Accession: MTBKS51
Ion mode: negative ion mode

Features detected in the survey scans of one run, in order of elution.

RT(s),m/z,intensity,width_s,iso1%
681,172.833,2.1e1,2,-
681,117.926,3.3e1,18,-
682,277.136,1.8e1,4,-
682,307.173,6.1e0,3,-
683,127.869,1.9e1,4,-
683,513.317,1.0e1,2,-
683,144.918,8.1e0,4,-
684,114.934,1.4e1,9,-
684,506.256,1.3e1,3,-
684,595.272,1.3e1,7,-
684,216.853,1.3e1,5,-
685,145.929,8.1e0,5,-
685,101.932,8.0e0,4,-
686,505.250,6.4e1,9,-
686,134.989,9.1e0,13,-
686,699.360,2.2e1,6,-
687,102.949,1.7e1,11,-
687,153.869,1.1e1,2,-
687,134.895,2.7e1,9,-
687,195.813,2.5e1,6,-
688,136.884,1.7e1,5,-
688,476.272,1.4e1,4,-
688,207.838,1.1e1,5,-
689,206.966,1.3e1,11,-
689,137.005,3.4e1,12,-
689,160.840,2.5e1,9,-
689,216.853,1.3e1,7,-
689,187.978,8.1e0,8,-
689,180.858,7.1e0,4,-
690,172.830,2.4e1,8,-
690,199.848,1.4e1,4,-
690,178.979,9.1e0,7,-
690,168.836,2.6e1,8,-
691,195.808,2.6e1,8,-
691,564.323,2.4e1,7,-
691,311.171,8.1e0,6,-
691,197.809,3.3e1,19,-
691,134.891,2.7e1,5,-
691,159.864,1.0e1,9,-
692,162.982,9.1e0,3,-
692,137.008,3.6e1,14,-
692,266.149,2.6e1,5,-
692,183.013,1.4e1,7,-
692,504.302,1.3e1,4,-
693,125.875,2.3e1,4,-
693,653.363,2.1e1,5,-
693,206.831,6.1e0,4,-
695,162.839,2.7e1,21,-
695,102.945,1.7e1,4,-
695,103.922,8.1e0,7,-
696,134.989,8.5e0,3,-
696,134.895,2.6e1,4,-
696,125.872,2.1e1,12,-
696,159.868,1.0e1,3,-
697,405.264,3.1e1,16,-
697,112.986,8.1e0,5,-
698,197.803,2.7e1,6,-
698,125.932,1.4e1,3,-
698,339.201,1.3e1,8,-
698,272.792,9.1e0,5,-
699,172.828,2.1e1,5,-
699,299.082,8.1e0,2,-
699,170.835,2.4e1,3,-
699,118.925,1.1e1,2,-
699,468.973,7.4e0,4,-
699,201.808,7.1e0,5,-
700,117.924,2.2e1,5,-
700,476.178,7.1e0,5,-
701,161.863,1.2e1,5,-
701,118.994,8.1e0,8,-
701,136.894,1.9e1,6,-
701,418.971,1.5e1,5,-
701,114.933,1.4e1,12,-
701,163.862,1.4e1,7,-
702,279.157,6.1e0,3,-
703,266.146,2.2e1,5,-
703,653.359,1.7e1,8,-
703,161.867,1.5e1,5,-
703,112.985,6.3e0,2,-
704,564.322,1.8e1,6,-
704,163.857,1.0e1,6,-
704,153.870,8.1e0,6,-
704,183.856,6.1e0,4,-
705,297.149,3.2e1,15,-
705,164.837,7.1e0,4,-
706,195.810,2.8e1,5,-
706,233.151,1.4e1,6,-
706,162.833,2.2e1,4,-
706,127.870,1.4e1,6,-
707,170.831,3.3e1,11,-
707,102.946,1.7e1,10,-
707,101.933,7.8e0,4,-
707,485.280,1.8e1,5,-
707,595.263,8.1e0,3,-
707,153.874,6.1e0,4,-
708,297.153,3.8e1,15,-
708,134.895,2.4e1,6,-
708,1009.518,7.1e0,3,-
708,112.985,6.1e0,3,-
708,277.176,1.4e1,6,-
709,137.008,3.5e1,20,-
709,170.836,2.8e1,4,-
709,137.006,2.8e1,5,-
710,118.898,7.1e0,4,-
710,162.837,2.0e1,6,-
710,178.978,1.2e1,3,-
710,118.931,1.2e1,6,-
710,477.204,6.4e0,5,-
711,206.970,1.6e1,9,-
711,197.854,8.1e0,4,-
711,199.855,1.6e1,8,-
712,233.156,1.8e1,4,-
712,476.178,1.1e1,4,-
713,141.864,7.1e0,7,-
713,168.987,1.1e1,7,-
713,144.923,7.1e0,8,-
714,117.926,3.4e1,11,-
714,653.362,2.6e1,10,-
714,136.887,1.8e1,5,-
715,127.869,1.7e1,5,-
715,114.933,1.2e1,3,-
715,199.803,1.1e1,3,-
716,405.266,2.6e1,4,-
716,266.147,2.1e1,8,-
717,505.254,4.2e1,6,-
717,160.838,2.5e1,7,-
717,480.328,1.4e1,5,-
717,125.869,2.1e1,9,-
717,144.918,1.4e1,4,-
717,174.864,1.3e1,4,-
719,505.246,3.2e1,5,-
719,170.835,2.7e1,6,-
719,540.328,2.4e1,6,-
719,168.990,8.1e0,3,-
720,134.893,2.9e1,18,-
720,820.450,2.5e1,5,-
720,418.987,1.3e1,3,-
720,517.131,7.1e0,4,-
721,206.968,1.2e1,5,-
721,492.112,6.1e0,5,-
721,266.152,1.8e1,5,-
721,486.276,9.1e0,4,-
722,159.865,9.3e0,5,-
722,168.835,1.5e1,3,-
722,112.983,1.1e1,6,-
723,153.870,6.1e0,3,-
724,102.951,1.6e1,6,-
724,468.962,1.1e1,5,-
724,187.848,1.0e1,3,-
724,137.011,3.1e1,2,-
724,134.983,9.7e0,3,-
724,182.860,7.1e0,5,-
725,162.840,2.6e1,18,-
725,112.988,1.0e1,4,-
725,160.846,2.0e1,11,-
725,161.864,1.2e1,6,-
726,127.866,1.4e1,3,-
726,480.302,1.3e1,6,-
726,183.013,1.0e1,4,-
726,249.148,8.4e0,5,-
726,177.846,8.1e0,5,-
727,540.328,2.0e1,3,-
727,118.925,1.1e1,12,-
727,103.922,9.0e0,8,-
728,100.932,3.8e1,43,-
728,144.917,1.0e1,6,-
729,405.264,3.0e1,12,-
729,172.831,2.4e1,6,-
729,195.804,1.7e1,4,-
729,297.149,1.3e1,3,-
729,468.958,1.6e1,4,-
730,114.932,1.2e1,7,-
730,208.823,7.1e0,5,-
730,135.902,6.1e0,5,-
731,137.009,3.0e1,4,-
731,102.941,1.5e1,5,-
731,127.874,1.2e1,6,-
731,174.870,9.1e0,5,-
731,197.811,2.5e1,9,-
731,313.108,1.2e1,6,-
731,178.865,7.8e0,7,-
731,103.917,6.1e0,5,-
732,134.895,3.2e1,9,-
732,168.838,2.2e1,9,-
732,112.984,1.1e1,7,-
733,309.181,9.0e0,4,-
733,123.905,7.6e0,7,-
733,137.006,3.2e1,18,-
733,485.280,2.7e1,16,-
733,118.990,1.0e1,4,-
734,161.868,1.6e1,6,-
734,821.434,1.0e1,5,-
734,101.935,9.1e0,4,-
735,195.807,2.2e1,9,-
735,297.149,1.5e1,4,-
735,325.196,1.1e1,6,-
735,117.927,3.0e1,27,-
736,405.268,3.5e1,9,-
736,199.853,2.0e1,6,-
736,114.934,1.4e1,9,-
